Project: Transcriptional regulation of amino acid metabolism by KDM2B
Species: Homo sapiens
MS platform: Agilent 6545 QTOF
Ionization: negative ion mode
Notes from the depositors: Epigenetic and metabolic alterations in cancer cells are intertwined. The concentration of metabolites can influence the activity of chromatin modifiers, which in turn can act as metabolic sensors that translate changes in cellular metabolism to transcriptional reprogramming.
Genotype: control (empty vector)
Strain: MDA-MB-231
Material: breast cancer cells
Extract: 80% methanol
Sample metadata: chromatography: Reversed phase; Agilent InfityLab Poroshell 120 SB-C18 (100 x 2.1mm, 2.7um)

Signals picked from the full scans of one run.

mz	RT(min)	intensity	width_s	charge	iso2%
299.0963	10.98	3.9e4	5	-	-
255.0262	11.00	1.4e5	51	-	-
268.9854	11.00	5.3e4	4	-	-
365.0241	11.01	1.1e5	9	-	-
281.0054	11.02	4.5e4	7	-	-
259.1184	11.02	4.1e4	6	-	-
768.8518	11.04	7.0e4	5	2	-
357.1015	11.04	5.8e4	5	-	-
144.9907	11.06	1.4e5	382	-	-
418.9959	11.06	5.0e4	13	-	-
250.9944	11.07	8.4e4	59	-	-
319.0018	11.08	1.2e5	3	-	-
411.1237	11.08	4.0e4	3	1	-
245.1396	11.09	2.1e5	5	-	-
287.1401	11.09	1.1e5	4	1	-
288.9916	11.09	9.9e4	17	-	-
224.9943	11.09	7.3e4	96	-	-
423.1239	11.09	5.2e4	4	1	-
451.0024	11.09	4.0e4	5	-	-
243.1602	11.12	6.4e4	6	1	-
281.0454	11.12	5.9e4	23	-	-
200.9972	11.12	4.0e4	34	-	-
465.0179	11.12	4.0e4	14	-	-
222.9993	11.12	1.1e5	60	-	-
207.1019	11.13	4.8e4	2	-	-
227.1282	11.14	7.0e4	5	1	-
259.1550	11.14	6.5e4	5	1	-
202.0185	11.14	4.9e4	4	-	-
294.9822	11.17	2.9e5	21	1	-
1154.2116	11.17	3.8e4	5	3	-
273.1346	11.18	1.0e5	5	-	-
102.9553	11.19	1.6e5	354	-	-
313.0119	11.19	6.8e4	153	-	-
271.1556	11.19	4.7e4	19	-	-
293.0040	11.20	5.3e4	37	-	-
186.9977	11.22	4.8e4	10	-	-
273.0168	11.23	3.0e5	225	-	-
236.0958	11.23	1.5e5	6	-	-
258.1714	11.23	1.2e5	6	-	-
257.0022	11.24	5.0e4	49	-	-
365.0239	11.25	1.1e5	9	-	-
697.8716	11.26	6.8e4	4	2	-
207.0039	11.26	5.2e4	7	-	-
461.1925	11.26	3.9e4	13	1	-
455.0356	11.26	3.8e4	14	-	-
267.0772	11.28	2.2e5	5	1	-
351.0087	11.28	2.0e5	189	-	-
303.0548	11.28	1.6e5	4	-	-
120.0441	11.28	1.0e5	5	-	-
377.0248	11.28	4.9e4	28	-	-
197.0025	11.28	4.8e4	58	-	-
461.0069	11.28	4.4e4	25	-	-
383.0148	11.29	1.6e5	196	-	-
368.9997	11.35	1.8e5	111	-	-
317.0049	11.35	6.6e4	7	-	-
342.0073	11.35	4.3e4	81	-	-
257.1397	11.36	2.9e5	5	1	-
713.4021	11.36	1.3e5	5	1	34
379.0397	11.36	7.0e4	90	-	-
206.0495	11.36	3.8e4	6	-	-
311.0133	11.37	8.2e4	8	-	-
395.0153	11.37	6.9e4	14	-	-
374.0136	11.37	5.5e4	101	-	-
407.0357	11.37	4.3e4	7	-	-
287.1402	11.38	5.0e4	3	-	-
347.0333	11.39	7.5e4	118	-	-
376.9862	11.39	6.8e4	7	-	-
259.1184	11.39	4.8e4	6	-	-
187.0966	11.40	7.5e4	10	-	-
389.1814	11.40	7.4e4	5	1	-
319.0381	11.41	1.5e5	41	-	-
229.0088	11.42	7.2e4	16	-	-
287.1979	11.42	4.9e4	3	-	-
207.0292	11.42	4.0e4	6	-	-
185.1176	11.43	6.2e4	6	-	-
441.0203	11.43	4.4e4	97	-	-
267.1351	11.45	6.6e4	6	-	-
215.1282	11.45	5.0e4	3	-	-
178.1227	11.46	5.4e4	5	-	-
228.9897	11.46	5.3e4	5	-	-
221.1288	11.47	2.2e5	5	1	-
355.0205	11.48	3.3e5	180	-	-
399.0094	11.48	1.3e5	180	-	-
324.9931	11.48	1.0e5	53	-	-
346.0568	11.48	4.1e4	81	-	-
223.0973	11.49	2.2e5	5	1	-
469.0134	11.49	4.7e4	75	-	-
302.0307	11.49	4.1e4	6	-	-
315.1817	11.50	4.1e4	13	1	-
247.0280	11.51	1.1e5	20	-	-
367.0026	11.51	9.5e4	5	-	-
244.9850	11.51	6.6e4	7	-	-
273.1345	11.51	6.2e4	6	-	-
259.1550	11.51	4.4e4	7	-	-
180.9879	11.52	5.9e4	11	-	-
381.1674	11.53	1.0e5	6	1	-
300.0627	11.54	1.2e5	4	-	-
343.0037	11.54	8.4e4	5	-	-
346.0682	11.54	5.5e4	4	-	-
479.0176	11.54	4.4e4	56	-	-
320.9984	11.56	1.2e5	25	-	-
336.0393	11.56	1.0e5	5	-	-
411.0096	11.56	6.6e4	4	-	-
241.1445	11.56	5.3e4	14	-	-
431.0155	11.57	1.2e5	169	-	-
281.0027	11.57	1.1e5	39	-	-
222.9993	11.57	8.4e4	12	-	-
395.0342	11.57	6.3e4	4	-	-
408.9930	11.57	4.6e4	4	-	-
298.9961	11.58	6.0e4	23	-	-
228.9896	11.58	4.5e4	13	-	-
309.1017	11.58	4.4e4	3	-	-
483.0284	11.59	4.2e4	60	-	-
445.0324	11.61	9.8e4	114	-	-
427.0412	11.61	7.4e4	107	-	-
259.1184	11.61	5.3e4	3	-	-
489.1986	11.61	4.9e4	5	1	-
247.0002	11.61	1.1e5	11	-	-
187.1329	11.61	6.5e4	3	-	-
331.0021	11.63	8.4e4	137	-	-
288.9917	11.63	7.1e4	6	-	-
345.0176	11.63	5.5e4	85	-	-
376.9865	11.63	4.9e4	6	-	-
215.0415	11.64	3.9e4	3	-	-
298.9966	11.68	4.8e4	4	-	-
479.0170	11.68	4.0e4	4	-	-
459.0112	11.69	5.1e4	5	-	-
343.0199	11.69	9.8e4	50	-	-
245.1395	11.69	5.5e4	5	-	-
209.0943	11.73	1.7e5	5	1	-
1034.5500	11.73	6.1e4	5	2	-
365.0237	11.74	1.3e5	74	-	-
287.0124	11.74	1.2e5	120	-	-
268.9853	11.74	9.7e4	60	-	-
186.9977	11.74	5.2e4	21	-	-
337.0289	11.75	2.2e5	197	-	-
367.0026	11.75	9.1e4	5	-	-
214.9932	11.77	4.8e4	6	-	-
289.1658	11.78	6.4e4	4	-	-
491.0177	11.80	4.8e4	52	-	-
215.1282	11.81	2.1e5	5	-	-
329.0042	11.81	1.6e5	52	-	-
417.0000	11.81	1.0e5	106	-	-
459.0481	11.81	5.5e4	60	-	-
264.0366	11.82	9.8e4	165	-	-
292.9867	11.82	7.0e4	5	-	-
374.9902	11.82	6.9e4	26	-	-
387.0258	11.84	2.6e5	156	1	-
188.9507	11.84	1.8e5	6	-	-
259.1549	11.84	1.0e5	5	1	-
289.0085	11.84	8.8e4	24	-	-
173.0447	11.84	8.1e4	11	-	-
207.0460	11.84	5.2e4	29	-	-
267.0062	11.85	6.3e4	73	-	-
253.1078	11.86	1.3e5	7	1	-
187.0966	11.86	3.9e4	4	-	-
358.9955	11.87	3.4e5	101	-	-
427.0413	11.87	7.0e4	8	-	-
193.0299	11.87	5.8e4	16	-	-
296.9976	11.89	3.4e5	17	1	-
296.1479	11.89	1.0e5	3	1	-
403.1976	11.89	7.6e4	14	1	-
271.1555	11.89	5.0e4	6	1	-
264.1374	11.90	1.1e5	5	-	-
406.9968	11.90	6.8e4	43	-	-
473.0262	11.90	4.9e4	73	-	-
421.1869	11.91	4.9e4	4	-	-
251.0538	11.92	4.7e4	5	-	-
587.7625	11.94	2.0e5	4	2	-
418.2344	11.94	1.7e5	4	1	-
372.2295	11.94	1.0e5	4	1	-
278.9875	11.95	1.1e5	39	-	-
417.0000	11.95	9.7e4	5	1	-
501.0199	11.95	4.8e4	69	-	-
193.0898	11.96	7.5e4	3	-	-
279.1270	11.97	1.3e5	5	-	-
451.0386	11.97	1.1e5	5	-	-
250.9943	11.97	6.4e4	4	-	-
345.0176	11.97	5.7e4	12	-	-
361.0104	11.98	1.8e5	44	-	-
343.0032	11.98	1.8e5	24	-	-
284.9964	11.98	9.6e4	131	-	-
259.1550	11.98	8.7e4	6	1	-
258.1714	11.98	8.1e4	4	-	-
379.0395	11.98	7.0e4	10	1	-
273.1346	11.98	4.6e4	6	-	-
505.0336	11.98	4.2e4	48	-	-
414.1518	11.98	3.8e4	6	-	-
491.0177	11.99	4.8e4	15	-	-
242.9853	11.99	4.4e4	10	-	-
215.1282	11.99	9.1e4	6	-	-
206.0164	11.99	4.6e4	5	-	-
293.1506	12.00	1.9e5	5	-	-
339.1557	12.00	1.4e5	5	1	-
503.2143	12.00	1.1e5	6	1	-
329.1900	12.00	7.8e4	5	1	-
186.9977	12.00	6.1e4	21	-	-
343.1587	12.00	5.8e4	7	-	-
511.0235	12.00	4.0e4	31	-	-
326.9887	12.01	2.9e5	76	-	-
